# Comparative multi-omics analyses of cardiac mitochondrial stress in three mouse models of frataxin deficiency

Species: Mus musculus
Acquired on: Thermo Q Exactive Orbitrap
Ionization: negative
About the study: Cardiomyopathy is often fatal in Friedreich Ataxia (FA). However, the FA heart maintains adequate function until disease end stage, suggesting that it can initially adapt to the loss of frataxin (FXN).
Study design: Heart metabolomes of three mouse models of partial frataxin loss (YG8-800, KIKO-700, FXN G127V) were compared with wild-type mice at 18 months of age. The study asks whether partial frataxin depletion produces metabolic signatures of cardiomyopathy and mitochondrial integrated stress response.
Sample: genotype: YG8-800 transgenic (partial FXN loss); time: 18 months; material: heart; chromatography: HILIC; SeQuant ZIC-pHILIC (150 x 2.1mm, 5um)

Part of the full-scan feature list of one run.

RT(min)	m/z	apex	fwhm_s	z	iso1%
12.68	292.923	1.2e7	16	1	1
12.68	147.030	8.0e6	30	1	5
12.68	78.959	2.9e6	11	-	-
12.68	390.900	1.4e6	16	-	-
12.68	414.846	1.3e6	14	1	6
12.68	73.029	1.1e6	7	1	4
12.68	174.947	7.6e5	17	-	-
12.68	214.996	7.4e5	9	1	7
12.68	322.044	7.3e5	12	1	10
12.68	178.973	4.9e5	39	-	-
12.68	132.946	3.5e5	14	-	-
12.70	89.024	5.0e6	17	-	-
12.70	512.822	1.5e6	16	1	6
12.70	610.799	3.3e5	19	-	-
12.72	124.040	4.0e5	144	1	8
12.77	259.022	8.6e6	20	1	7
12.77	454.976	5.7e5	23	1	8
12.79	356.999	4.7e6	20	1	7
12.81	89.024	5.0e6	10	-	-
12.83	155.002	7.7e5	5	-	-
12.83	405.074	5.3e5	11	1	11
12.85	135.945	4.5e5	27	-	-
12.91	89.024	4.7e6	17	-	-
12.91	88.004	8.0e5	23	-	-
12.93	155.002	7.7e5	9	-	-
12.96	196.895	1.7e6	27	-	-
12.98	207.014	4.8e5	26	1	7
13.02	334.880	4.0e5	33	1	6
13.04	412.882	5.3e5	41	-	-
13.04	254.913	4.2e5	18	-	-
13.06	314.905	5.8e5	41	-	-
13.09	145.014	4.0e6	9	1	6
13.09	101.024	1.2e6	18	1	5
13.09	75.009	7.5e5	30	-	-
13.09	103.004	6.2e5	10	-	-
13.13	133.014	4.6e7	5	-	-
13.13	216.928	4.0e5	41	-	-
13.19	151.015	1.1e6	6	-	-
13.19	128.035	8.6e5	6	-	-
13.19	75.009	7.2e5	8	1	4
13.23	133.014	1.6e8	6	1	5
13.26	230.991	9.4e5	15	1	5
13.26	71.014	4.5e5	8	-	-
13.26	252.973	3.4e5	11	-	-
13.28	275.022	4.1e6	9	1	8
13.28	133.009	1.2e6	13	1	5
13.28	274.025	1.0e6	9	-	-
13.28	133.010	1.0e6	10	1	6
13.28	386.969	5.8e5	8	1	12
13.28	133.008	4.5e5	16	1	13
13.28	133.021	4.0e5	13	-	-
13.30	308.992	1.4e6	9	1	7
13.30	75.009	6.9e5	5	-	-
13.30	132.973	4.2e5	10	-	-
13.32	116.007	4.0e5	10	-	-
13.34	168.991	4.5e5	18	-	-
13.36	362.051	2.4e6	11	1	10
13.36	155.002	8.5e5	22	-	-
13.38	128.035	8.9e5	108	-	-
13.38	124.040	4.4e5	137	-	-
13.42	393.044	4.6e5	11	1	15
13.44	259.022	1.5e7	11	1	7
13.44	115.004	1.1e7	20	1	4
13.44	565.047	2.8e6	11	1	18
13.44	356.999	2.7e6	13	1	7
13.44	519.052	2.5e6	9	1	15
13.53	105.019	3.8e5	52	-	-
13.55	89.024	3.9e6	12	-	-
13.59	254.913	3.6e5	14	-	-
13.61	505.988	1.6e6	22	1	12
13.64	742.068	3.9e5	14	1	26
13.66	402.995	1.9e6	13	1	11
13.70	89.024	3.7e6	6	-	-
13.72	207.014	8.4e6	18	1	7
13.72	149.994	3.4e6	70	-	-
13.72	151.015	1.2e6	239	-	-
13.74	423.022	8.2e5	9	1	13
13.76	135.030	1.6e7	26	1	0
13.76	136.033	6.9e5	26	-	-
13.81	338.066	3.6e5	19	-	-
13.83	152.986	7.8e5	13	1	3
13.92	155.002	8.1e5	36	-	-
13.94	611.144	2.7e6	13	1	24
13.94	305.069	2.2e6	13	2	22
14.00	117.019	9.6e5	305	-	-
14.00	146.046	6.2e5	6	-	-
14.00	145.062	5.7e5	4	-	-
14.00	346.056	5.3e5	6	1	10
14.00	88.040	4.7e5	146	-	-
14.00	130.062	3.3e5	5	-	-
14.07	393.008	5.3e5	15	1	11
14.09	184.986	4.8e6	19	1	4
14.09	370.979	4.3e5	12	1	7
14.15	262.963	3.4e5	27	-	-
14.24	89.024	3.3e6	24	-	-
14.24	209.030	6.6e5	26	1	8
14.26	155.002	8.3e5	23	-	-
14.26	313.004	3.5e5	22	1	5
14.30	332.031	1.5e6	13	2	21
14.30	665.069	9.3e5	13	1	21
